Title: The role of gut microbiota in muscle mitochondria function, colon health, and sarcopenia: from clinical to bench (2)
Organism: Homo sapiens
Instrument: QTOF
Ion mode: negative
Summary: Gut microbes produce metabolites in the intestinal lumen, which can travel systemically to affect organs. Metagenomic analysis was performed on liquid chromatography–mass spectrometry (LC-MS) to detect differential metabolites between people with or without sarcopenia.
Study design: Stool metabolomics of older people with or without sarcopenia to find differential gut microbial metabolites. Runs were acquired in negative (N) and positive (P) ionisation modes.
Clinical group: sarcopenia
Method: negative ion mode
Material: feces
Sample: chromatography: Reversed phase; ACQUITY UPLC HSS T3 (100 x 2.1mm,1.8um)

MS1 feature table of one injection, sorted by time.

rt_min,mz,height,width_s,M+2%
13.51,207.967,4.1e2,32,-
13.55,203.857,3.4e2,18,-
13.55,279.232,2.9e2,8,-
13.56,273.826,3.5e2,4,-
13.56,267.937,3.8e2,18,-
13.56,172.880,2.7e2,4,-
13.58,147.946,2.9e2,5,-
13.59,204.863,4.0e2,14,-
13.60,223.823,2.9e2,4,-
13.61,514.892,2.6e2,4,-
13.61,149.917,4.3e2,9,-
13.62,194.956,3.7e2,26,-
13.62,180.830,3.3e2,18,-
13.63,255.860,3.1e2,8,-
13.63,217.861,2.6e2,5,-
13.66,185.876,4.3e2,30,-
13.68,192.933,3.6e2,10,-
13.69,223.821,3.1e2,3,-
13.71,226.824,2.9e2,4,-
13.74,1036.993,3.1e2,7,-
13.76,168.913,3.0e2,4,-
13.77,279.233,2.6e2,6,-
13.79,139.872,3.4e2,2,-
13.79,217.860,3.0e2,4,-
13.80,143.991,3.6e2,6,-
13.80,149.917,3.5e2,15,-
13.80,99.926,3.3e2,8,-
13.83,221.802,3.0e2,4,-
13.85,146.939,3.4e2,25,-
13.86,232.874,3.4e2,7,-
13.87,223.822,3.0e2,5,-
13.90,217.860,3.2e2,3,-
